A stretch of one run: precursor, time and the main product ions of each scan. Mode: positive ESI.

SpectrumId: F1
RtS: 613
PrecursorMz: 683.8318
productMz: [81.0328, 87.0443, 117.0896, 186.1255, 247.8283, 365.1388, 389.2567, 409.2683, 447.3001, 467.3073, 505.3326, 563.3793, 621.4188, 679.4631]
RelativeIntensity: [0.53, 1.00, 0.64, 0.55, 0.75, 0.72, 0.54, 0.57, 0.65, 0.54, 0.68, 0.86, 0.72, 0.60]

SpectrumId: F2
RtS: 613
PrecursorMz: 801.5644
productMz: [87.0437, 99.0808, 226.9513, 258.1642, 387.2401, 438.2980, 441.8575, 452.2823, 590.9772, 795.5562, 796.8935, 797.8470, 799.6112, 801.5662]
RelativeIntensity: [0.95, 0.45, 0.54, 0.40, 0.35, 0.35, 0.32, 0.34, 0.32, 0.40, 0.41, 0.35, 0.95, 1.00]

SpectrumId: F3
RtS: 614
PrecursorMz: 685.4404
productMz: [87.0443, 117.0902, 175.1317, 233.1781, 244.1671, 267.1784, 302.2110, 305.8704, 409.2699, 438.2907, 621.4196, 679.4734, 679.8204, 685.4382]
RelativeIntensity: [0.10, 0.10, 0.05, 0.05, 0.05, 0.05, 0.07, 0.05, 0.05, 0.05, 0.07, 0.05, 0.05, 1.00]

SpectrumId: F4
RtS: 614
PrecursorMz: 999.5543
productMz: [337.1056, 338.1090, 339.1088, 685.4393, 686.4423]
RelativeIntensity: [1.00, 0.18, 0.04, 0.23, 0.08]

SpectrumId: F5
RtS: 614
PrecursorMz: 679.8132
productMz: [117.0899, 337.1057, 365.1371, 366.1373, 383.1448, 389.2507, 439.2006, 467.3118, 495.2680, 496.3292, 607.3927, 663.4506, 664.4531, 677.4118]
RelativeIntensity: [0.28, 0.51, 1.00, 0.29, 0.15, 0.18, 0.14, 0.11, 0.24, 0.11, 0.13, 0.33, 0.24, 0.42]

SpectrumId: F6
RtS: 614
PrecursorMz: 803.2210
productMz: [81.0315, 229.1411, 233.1746, 380.2482, 411.9427, 447.2842, 554.3678, 799.6224, 800.5493, 800.8852, 801.0365, 801.2286, 801.5652, 803.2223]
RelativeIntensity: [0.06, 0.06, 0.05, 0.05, 0.05, 0.05, 0.05, 0.10, 0.15, 0.08, 0.05, 0.26, 0.22, 1.00]

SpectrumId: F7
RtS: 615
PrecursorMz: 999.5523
productMz: [337.1051, 338.1085, 685.4359, 686.4401]
RelativeIntensity: [1.00, 0.20, 0.14, 0.09]

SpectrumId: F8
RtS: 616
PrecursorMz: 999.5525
productMz: [337.1049, 338.1086, 685.4384, 686.4408]
RelativeIntensity: [1.00, 0.19, 0.20, 0.07]

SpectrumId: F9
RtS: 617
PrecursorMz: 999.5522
productMz: [337.1051, 338.1085, 685.4373, 686.4382]
RelativeIntensity: [1.00, 0.19, 0.16, 0.07]

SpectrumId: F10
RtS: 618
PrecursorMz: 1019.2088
productMz: [87.0446, 355.2781, 679.4515, 685.4410, 795.5420, 853.5839, 994.6824, 1015.2088, 1015.7042, 1016.2289, 1016.7328, 1017.2294, 1017.6815, 1019.2103]
RelativeIntensity: [0.03, 0.04, 0.03, 0.03, 0.03, 0.02, 0.05, 0.05, 0.09, 0.12, 0.11, 0.05, 0.33, 1.00]

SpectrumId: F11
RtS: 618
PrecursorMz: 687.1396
productMz: [685.4382, 687.1396]
RelativeIntensity: [1.00, 0.56]

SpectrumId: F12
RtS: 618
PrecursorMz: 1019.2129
productMz: [87.0434, 389.2516, 621.4122, 679.4594, 737.5049, 853.5906, 911.6286, 1015.2101, 1015.7176, 1016.2287, 1016.7319, 1017.2312, 1017.6868, 1019.2131]
RelativeIntensity: [0.02, 0.02, 0.02, 0.03, 0.02, 0.03, 0.02, 0.04, 0.05, 0.11, 0.11, 0.06, 0.30, 1.00]

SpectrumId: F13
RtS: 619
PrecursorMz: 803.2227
productMz: [117.0924, 305.8757, 438.2902, 496.3356, 583.8975, 621.4169, 679.4705, 799.2305, 799.6030, 800.5609, 800.8824, 801.2357, 801.5734, 803.2248]
RelativeIntensity: [0.06, 0.05, 0.10, 0.06, 0.06, 0.06, 0.06, 0.06, 0.06, 0.11, 0.08, 0.19, 0.24, 1.00]

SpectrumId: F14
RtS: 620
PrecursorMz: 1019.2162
productMz: [505.3405, 621.4164, 737.4951, 795.5418, 853.5822, 911.6334, 1015.1973, 1015.7126, 1015.7642, 1016.2325, 1016.7395, 1017.2371, 1017.6825, 1019.2120]
RelativeIntensity: [0.03, 0.03, 0.04, 0.03, 0.02, 0.02, 0.03, 0.05, 0.04, 0.09, 0.09, 0.07, 0.18, 1.00]

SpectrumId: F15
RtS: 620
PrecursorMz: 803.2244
productMz: [87.0448, 117.0926, 233.1737, 380.2519, 389.2529, 409.2686, 438.2929, 612.4156, 621.4191, 800.5425, 800.8876, 801.2401, 801.5748, 803.2213]
RelativeIntensity: [0.07, 0.05, 0.05, 0.04, 0.04, 0.05, 0.06, 0.04, 0.03, 0.05, 0.10, 0.09, 0.19, 1.00]

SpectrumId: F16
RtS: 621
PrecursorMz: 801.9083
productMz: [175.1340, 226.9565, 383.9348, 389.2560, 409.2763, 438.2814, 447.2890, 554.3723, 680.4614, 795.5372, 799.2267, 799.6139, 800.0521, 801.9130]
RelativeIntensity: [0.34, 0.42, 0.26, 0.42, 0.36, 0.41, 0.26, 0.28, 0.27, 0.27, 0.27, 0.43, 0.32, 1.00]

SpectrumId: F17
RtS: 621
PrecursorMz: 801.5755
productMz: [99.0803, 117.0868, 244.1650, 389.2683, 409.2590, 445.2811, 467.3131, 563.3797, 612.9242, 671.4611, 727.5701, 737.5079, 795.5499, 801.5696]
RelativeIntensity: [0.30, 0.18, 0.24, 0.19, 0.23, 0.19, 0.19, 0.26, 0.21, 0.18, 0.19, 0.20, 0.34, 1.00]

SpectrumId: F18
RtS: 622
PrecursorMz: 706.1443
productMz: [226.9502, 258.1638, 337.1105, 365.1409, 366.1437, 686.8112, 687.1399, 687.4762, 687.8202, 702.4882, 704.1518, 704.4584, 704.4887, 706.1486]
RelativeIntensity: [0.14, 0.08, 0.11, 0.63, 0.32, 0.19, 0.19, 0.23, 0.14, 0.08, 0.15, 0.20, 0.21, 1.00]

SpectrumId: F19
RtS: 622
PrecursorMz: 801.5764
productMz: [87.0439, 99.0806, 186.1183, 325.2177, 331.2067, 331.2380, 447.3029, 496.3333, 525.3525, 612.4265, 737.5046, 795.5262, 799.5695, 801.5654]
RelativeIntensity: [0.35, 0.27, 0.24, 0.29, 0.25, 0.27, 0.30, 0.24, 0.24, 0.30, 0.38, 0.23, 0.24, 1.00]

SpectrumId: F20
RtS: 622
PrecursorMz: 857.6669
productMz: [157.1040, 215.1462, 525.3571, 545.8721, 621.4136, 670.9719, 738.4948, 795.5518, 802.8906, 803.2296, 853.5561, 854.5762, 854.6300, 857.6678]
RelativeIntensity: [0.10, 0.09, 0.08, 0.12, 0.07, 0.08, 0.09, 0.07, 0.20, 0.12, 0.09, 0.09, 0.09, 1.00]

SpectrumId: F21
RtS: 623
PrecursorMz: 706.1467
productMz: [81.0322, 117.0953, 185.1144, 244.1640, 365.1367, 366.1441, 686.8030, 687.1382, 687.4762, 702.9901, 703.8287, 704.1635, 704.4893, 706.1468]
RelativeIntensity: [0.10, 0.06, 0.08, 0.07, 0.82, 0.11, 0.18, 0.21, 0.12, 0.06, 0.09, 0.11, 0.16, 1.00]

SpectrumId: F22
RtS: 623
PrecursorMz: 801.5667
productMz: [87.0453, 99.0800, 115.0748, 255.1584, 305.8774, 363.9217, 467.3082, 496.3306, 621.4265, 737.4954, 795.5438, 799.5981, 799.9158, 801.5642]
RelativeIntensity: [0.29, 0.28, 0.26, 0.32, 0.42, 0.26, 0.26, 0.36, 0.33, 0.34, 0.26, 0.28, 0.36, 1.00]

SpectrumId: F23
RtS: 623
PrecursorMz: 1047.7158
productMz: [87.0455, 337.1074, 383.2724, 910.6835, 1018.6959, 1019.2045, 1019.7103, 1023.6948, 1024.1953, 1044.2292, 1044.7451, 1045.2220, 1045.7504, 1047.7177]
RelativeIntensity: [0.14, 0.06, 0.09, 0.07, 0.14, 0.13, 0.08, 0.07, 0.08, 0.15, 0.14, 0.19, 0.15, 1.00]

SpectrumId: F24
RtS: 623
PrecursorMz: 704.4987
productMz: [87.0430, 117.0910, 226.9483, 233.1747, 322.9022, 365.1331, 366.1370, 445.2809, 686.8021, 687.1357, 690.8730, 702.4817, 702.5175, 702.9849]
RelativeIntensity: [0.25, 0.14, 0.12, 0.17, 0.14, 1.00, 0.23, 0.13, 0.19, 0.11, 0.13, 0.11, 0.17, 0.10]

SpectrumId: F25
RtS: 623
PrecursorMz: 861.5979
productMz: [496.8419, 686.8066, 803.2239, 803.8857, 854.5710, 857.6711, 858.5889, 858.6711, 859.2825, 859.5312, 859.6055, 859.6771, 859.9374, 861.6011]
RelativeIntensity: [0.09, 0.10, 0.27, 0.10, 0.11, 0.83, 0.12, 0.79, 0.33, 0.09, 0.49, 0.18, 0.25, 1.00]

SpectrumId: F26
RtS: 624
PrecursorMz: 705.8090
productMz: [87.0445, 117.0921, 157.1241, 186.1236, 365.1367, 366.1388, 686.8047, 687.1436, 687.4776, 702.5086, 703.5357, 703.8191, 704.1518, 705.8077]
RelativeIntensity: [0.14, 0.12, 0.10, 0.07, 0.61, 0.17, 0.10, 0.16, 0.13, 0.12, 0.10, 0.13, 0.32, 1.00]

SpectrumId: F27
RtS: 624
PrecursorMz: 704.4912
productMz: [81.0306, 87.0464, 99.0805, 117.0898, 229.1389, 233.1739, 325.2173, 365.1348, 366.1353, 417.2597, 687.1320, 687.4730, 702.1658, 702.4787]
RelativeIntensity: [0.10, 0.09, 0.10, 0.13, 0.09, 0.08, 0.11, 1.00, 0.24, 0.10, 0.17, 0.09, 0.13, 0.11]

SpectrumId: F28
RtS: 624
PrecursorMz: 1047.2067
productMz: [87.0440, 802.6971, 966.1606, 1019.2180, 1023.7086, 1024.2296, 1025.7039, 1044.2303, 1044.6501, 1044.7323, 1044.9910, 1045.2487, 1045.6154, 1047.2107]
RelativeIntensity: [0.17, 0.03, 0.03, 0.08, 0.03, 0.03, 0.03, 0.18, 0.04, 0.25, 0.03, 0.14, 0.04, 1.00]

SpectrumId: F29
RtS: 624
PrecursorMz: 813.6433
productMz: [87.0447, 149.0559, 258.1609, 284.2636, 411.2341, 763.0107, 791.5205, 809.6833, 810.2320, 810.5340, 811.5673, 811.6343, 812.0627, 813.6425]
RelativeIntensity: [0.09, 0.06, 0.07, 0.14, 0.06, 0.09, 0.06, 0.11, 0.09, 0.06, 0.11, 0.08, 0.15, 1.00]

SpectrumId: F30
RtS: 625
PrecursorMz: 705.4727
productMz: [81.0315, 87.0446, 115.0733, 331.2096, 365.1403, 371.2393, 447.2949, 686.8113, 687.1447, 687.8021, 702.4889, 703.5452, 703.8096, 705.4755]
RelativeIntensity: [0.11, 0.17, 0.06, 0.05, 0.31, 0.06, 0.05, 0.06, 0.09, 0.06, 0.07, 0.05, 0.15, 1.00]

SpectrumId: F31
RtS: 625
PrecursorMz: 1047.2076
productMz: [87.0436, 203.1306, 383.2802, 1024.2134, 1024.6907, 1025.2030, 1044.0323, 1044.2229, 1044.6456, 1044.7286, 1045.0179, 1045.2325, 1045.6632, 1047.2072]
RelativeIntensity: [0.08, 0.03, 0.03, 0.09, 0.04, 0.03, 0.03, 0.13, 0.03, 0.17, 0.03, 0.13, 0.03, 1.00]

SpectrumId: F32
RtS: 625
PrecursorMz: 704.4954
productMz: [81.0314, 87.0448, 115.0746, 117.0930, 175.1324, 203.1329, 229.1431, 233.1809, 258.1661, 365.1382, 366.1414, 701.5485, 702.1665, 702.5219]
RelativeIntensity: [0.34, 0.42, 0.18, 0.31, 0.18, 0.26, 0.31, 0.25, 0.19, 1.00, 0.22, 0.18, 0.21, 0.26]

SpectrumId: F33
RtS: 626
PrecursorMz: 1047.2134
productMz: [87.0443, 117.0908, 337.1043, 383.2728, 559.5211, 960.1694, 1024.2000, 1024.6949, 1044.1660, 1044.2429, 1044.7343, 1045.2418, 1045.5690, 1047.2101]
RelativeIntensity: [0.08, 0.03, 0.03, 0.03, 0.03, 0.03, 0.06, 0.03, 0.03, 0.20, 0.25, 0.21, 0.03, 1.00]

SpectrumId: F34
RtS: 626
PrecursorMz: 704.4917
productMz: [87.0448, 117.0891, 175.1335, 200.1229, 233.1714, 287.1911, 351.7303, 365.1363, 366.1418, 700.8005, 702.1621, 702.4675, 702.5095, 704.4973]
RelativeIntensity: [0.60, 0.30, 0.17, 0.14, 0.14, 0.22, 0.17, 1.00, 0.34, 0.14, 0.21, 0.15, 0.19, 0.59]

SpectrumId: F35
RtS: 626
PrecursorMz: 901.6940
productMz: [87.0448, 284.2681, 365.1351, 559.4509, 559.5190, 560.5237, 587.5450, 803.5547, 898.6780, 899.1243, 899.6319, 899.9610, 900.1278, 901.7014]
RelativeIntensity: [0.09, 0.07, 0.16, 0.07, 0.87, 0.55, 0.08, 0.07, 0.09, 0.10, 0.29, 0.33, 0.10, 1.00]

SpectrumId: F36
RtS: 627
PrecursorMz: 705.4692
productMz: [87.0445, 117.0897, 175.1334, 186.1275, 229.1474, 258.1436, 365.1358, 366.1364, 379.2422, 387.2442, 438.2822, 703.5103, 703.8151, 705.4730]
RelativeIntensity: [0.18, 0.11, 0.09, 0.10, 0.08, 0.04, 0.33, 0.07, 0.04, 0.04, 0.05, 0.04, 0.13, 1.00]

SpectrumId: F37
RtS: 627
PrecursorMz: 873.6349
productMz: [337.1048, 559.5189, 560.5235, 561.5273, 870.0912, 870.6072]
RelativeIntensity: [0.10, 1.00, 0.44, 0.07, 0.04, 0.05]

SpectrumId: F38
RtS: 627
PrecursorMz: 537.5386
productMz: [281.2961, 282.2810, 283.2838, 299.3072, 300.3106, 537.5389]
RelativeIntensity: [0.21, 1.00, 0.17, 0.23, 0.05, 0.75]

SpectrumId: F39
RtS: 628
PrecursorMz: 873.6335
productMz: [337.1044, 559.5192, 560.5210, 870.0974, 870.6024, 871.6404]
RelativeIntensity: [0.10, 1.00, 0.33, 0.04, 0.04, 0.05]

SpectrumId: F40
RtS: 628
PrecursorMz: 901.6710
productMz: [365.1378, 559.5181, 560.5222, 561.5186, 897.6781, 898.3488, 899.6289, 899.9630]
RelativeIntensity: [0.09, 1.00, 0.34, 0.05, 0.04, 0.06, 0.13, 0.18]

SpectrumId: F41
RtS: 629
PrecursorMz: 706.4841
productMz: [87.0429, 117.0902, 200.1220, 215.1415, 233.1763, 325.2225, 365.1356, 409.2725, 467.3121, 703.8221, 704.1438, 704.4901, 704.8295, 706.4833]
RelativeIntensity: [0.04, 0.05, 0.04, 0.03, 0.05, 0.04, 0.15, 0.04, 0.03, 0.10, 0.09, 0.11, 0.11, 1.00]

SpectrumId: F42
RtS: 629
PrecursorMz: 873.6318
productMz: [337.1078, 559.3633, 559.5157, 560.5203, 561.5240, 870.1019, 870.6053]
RelativeIntensity: [0.07, 0.05, 1.00, 0.39, 0.09, 0.04, 0.07]

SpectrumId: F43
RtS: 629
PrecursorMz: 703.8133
productMz: [81.0312, 87.0435, 99.0813, 101.0964, 117.0904, 247.8315, 267.1797, 302.2123, 306.2102, 365.1308, 438.2823, 447.2943, 563.3740, 703.8206]
RelativeIntensity: [0.42, 1.00, 0.47, 0.35, 0.41, 0.36, 0.32, 0.40, 0.34, 0.74, 0.42, 0.59, 0.51, 0.58]

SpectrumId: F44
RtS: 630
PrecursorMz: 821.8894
productMz: [163.0018, 685.4229, 706.1368, 706.5203, 785.5195, 787.5233, 802.8865, 803.2200, 803.5627, 818.2753, 818.5983, 819.8936, 820.2359, 821.8937]
RelativeIntensity: [0.25, 0.30, 0.24, 0.24, 0.39, 0.23, 0.46, 1.00, 0.58, 0.24, 0.43, 0.95, 0.25, 0.92]

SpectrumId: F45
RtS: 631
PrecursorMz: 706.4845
productMz: [87.0436, 117.0906, 186.1233, 215.1449, 305.8734, 365.1342, 366.1386, 505.3416, 679.4631, 703.8218, 704.1522, 704.4915, 704.8317, 706.4842]
RelativeIntensity: [0.03, 0.06, 0.03, 0.03, 0.04, 0.09, 0.03, 0.04, 0.03, 0.02, 0.06, 0.08, 0.09, 1.00]

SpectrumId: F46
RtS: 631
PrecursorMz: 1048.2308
productMz: [505.3345, 679.4549, 853.5778, 1023.7056, 1024.2072, 1044.2291, 1044.7280, 1045.2489, 1045.7512, 1046.2494, 1046.7043, 1048.2273]
RelativeIntensity: [0.03, 0.04, 0.03, 0.04, 0.04, 0.08, 0.09, 0.13, 0.15, 0.08, 0.59, 1.00]

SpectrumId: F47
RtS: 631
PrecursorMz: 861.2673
productMz: [87.0472, 496.3316, 559.5129, 795.5349, 803.2153, 803.5685, 853.6015, 854.5811, 857.6613, 858.6751, 859.2853, 859.6085, 859.6610, 861.2656]
RelativeIntensity: [0.09, 0.12, 0.11, 0.07, 0.12, 0.16, 0.08, 0.09, 0.54, 0.36, 0.25, 0.27, 0.16, 1.00]

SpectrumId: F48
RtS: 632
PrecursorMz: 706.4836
productMz: [81.0311, 99.0807, 215.1409, 233.1749, 267.1768, 325.2206, 365.1353, 438.2892, 699.1610, 703.8086, 704.1525, 704.4928, 704.8288, 706.4846]
RelativeIntensity: [0.02, 0.03, 0.02, 0.03, 0.05, 0.03, 0.09, 0.03, 0.02, 0.04, 0.03, 0.09, 0.09, 1.00]

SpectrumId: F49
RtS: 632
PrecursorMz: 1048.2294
productMz: [87.0434, 737.5052, 795.5533, 911.6167, 1024.2056, 1044.2188, 1044.7338, 1045.2456, 1045.7493, 1046.2513, 1046.7001, 1048.2308]
RelativeIntensity: [0.03, 0.03, 0.02, 0.03, 0.05, 0.07, 0.07, 0.11, 0.17, 0.08, 0.47, 1.00]

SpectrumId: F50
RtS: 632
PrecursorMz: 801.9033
productMz: [99.0780, 157.1245, 175.1313, 389.2512, 409.2678, 447.2917, 525.3618, 554.3763, 563.3757, 622.4261, 679.4689, 795.5402, 796.5547, 801.9058]
RelativeIntensity: [0.26, 0.38, 0.32, 0.39, 0.27, 0.32, 0.30, 0.31, 0.24, 0.27, 0.30, 0.26, 0.28, 1.00]

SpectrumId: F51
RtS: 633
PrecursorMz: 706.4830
productMz: [117.0902, 175.1314, 233.1747, 306.2102, 325.2213, 365.1334, 409.2653, 438.2934, 447.2920, 467.3113, 704.1482, 704.4916, 704.8304, 706.4837]
RelativeIntensity: [0.03, 0.03, 0.03, 0.02, 0.02, 0.06, 0.02, 0.02, 0.03, 0.02, 0.03, 0.08, 0.10, 1.00]

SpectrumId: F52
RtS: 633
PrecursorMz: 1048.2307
productMz: [87.0425, 447.2976, 563.3832, 853.5988, 854.5870, 1024.1943, 1043.7639, 1044.2208, 1044.7148, 1045.2388, 1045.7473, 1046.2587, 1046.7034, 1048.2277]
RelativeIntensity: [0.03, 0.03, 0.03, 0.02, 0.02, 0.03, 0.02, 0.08, 0.04, 0.11, 0.15, 0.11, 0.35, 1.00]

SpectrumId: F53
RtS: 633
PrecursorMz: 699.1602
productMz: [87.0442, 117.0931, 175.1331, 380.2448, 438.2884, 467.3043, 505.3336, 554.8841, 559.5253, 560.5109, 612.9129, 621.4088, 695.9774, 696.4581]
RelativeIntensity: [0.88, 0.52, 0.65, 0.48, 1.00, 0.76, 0.63, 0.61, 0.70, 0.48, 0.51, 0.61, 0.57, 0.49]

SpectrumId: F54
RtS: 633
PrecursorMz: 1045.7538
productMz: [87.0451, 99.0816, 117.0898, 563.3837, 679.4585, 737.5084, 795.5380, 853.5812, 911.6235, 1023.7051, 1027.7206, 1042.7554, 1044.2275, 1045.7515]
RelativeIntensity: [0.27, 0.12, 0.21, 0.11, 0.15, 0.21, 0.13, 0.21, 0.13, 0.28, 0.15, 0.18, 0.46, 1.00]

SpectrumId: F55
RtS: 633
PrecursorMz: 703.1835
productMz: [87.0403, 117.0905, 175.1316, 365.1376, 409.2645, 438.7898, 447.2902, 467.3110, 505.3346, 525.3426, 554.3741, 563.3773, 621.4184, 679.4603]
RelativeIntensity: [0.39, 0.78, 0.45, 1.00, 0.49, 0.40, 0.74, 0.43, 0.56, 0.38, 0.37, 0.61, 0.44, 0.62]

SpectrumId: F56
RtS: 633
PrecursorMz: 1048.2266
productMz: [87.0446, 505.3279, 564.3866, 679.4581, 737.5073, 795.5420, 853.5789, 1044.2329, 1044.7246, 1045.2469, 1045.7499, 1046.2568, 1046.7030, 1048.2306]
RelativeIntensity: [0.02, 0.02, 0.02, 0.02, 0.02, 0.03, 0.02, 0.04, 0.06, 0.12, 0.14, 0.07, 0.24, 1.00]

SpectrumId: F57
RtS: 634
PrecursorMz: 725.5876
productMz: [337.1062, 663.4508, 685.4337, 686.4420, 687.4336, 705.4600, 706.1525, 706.4866, 706.8265, 707.1586, 722.5540, 723.4992, 723.8355, 725.5936]
RelativeIntensity: [0.10, 0.07, 1.00, 0.50, 0.11, 0.07, 0.52, 0.50, 0.23, 0.18, 0.07, 0.11, 0.07, 0.80]

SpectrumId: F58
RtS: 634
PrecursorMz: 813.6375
productMz: [87.0440, 231.0400, 233.1743, 261.1610, 271.2056, 283.2634, 337.1022, 403.2767, 712.6223, 719.4814, 810.5323, 811.6169, 812.0428, 813.6445]
RelativeIntensity: [0.04, 0.04, 0.05, 0.04, 0.04, 0.11, 0.09, 0.04, 0.04, 0.04, 0.09, 0.04, 0.05, 1.00]

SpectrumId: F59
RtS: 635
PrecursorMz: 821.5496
productMz: [87.0459, 287.1891, 365.1402, 685.4207, 734.4866, 786.0131, 802.8942, 803.2344, 803.5480, 818.5909, 819.3165, 819.5647, 819.8990, 821.5513]
RelativeIntensity: [0.13, 0.08, 0.10, 0.10, 0.09, 0.10, 0.26, 0.20, 0.23, 0.20, 0.08, 0.12, 0.29, 1.00]

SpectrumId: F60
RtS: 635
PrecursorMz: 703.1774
productMz: [81.0317, 117.0908, 267.1818, 305.8767, 365.1341, 380.2483, 389.2518, 409.2713, 447.2923, 505.3372, 563.3786, 621.4155, 679.4569, 699.1652]
RelativeIntensity: [0.60, 0.87, 0.55, 0.66, 0.81, 0.53, 0.92, 0.54, 0.66, 1.00, 0.78, 0.69, 0.74, 0.57]

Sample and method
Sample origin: Homo sapiens
Instrument: maXis
Preparation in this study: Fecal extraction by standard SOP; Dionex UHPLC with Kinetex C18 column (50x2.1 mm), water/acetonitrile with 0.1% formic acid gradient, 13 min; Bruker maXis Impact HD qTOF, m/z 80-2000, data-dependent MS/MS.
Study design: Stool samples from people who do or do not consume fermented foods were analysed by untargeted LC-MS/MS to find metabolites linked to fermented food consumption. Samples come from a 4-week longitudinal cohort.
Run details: material: feces
Project: Danone fermentation study
Keywords: fecal, fermentation, fermented foods
Repository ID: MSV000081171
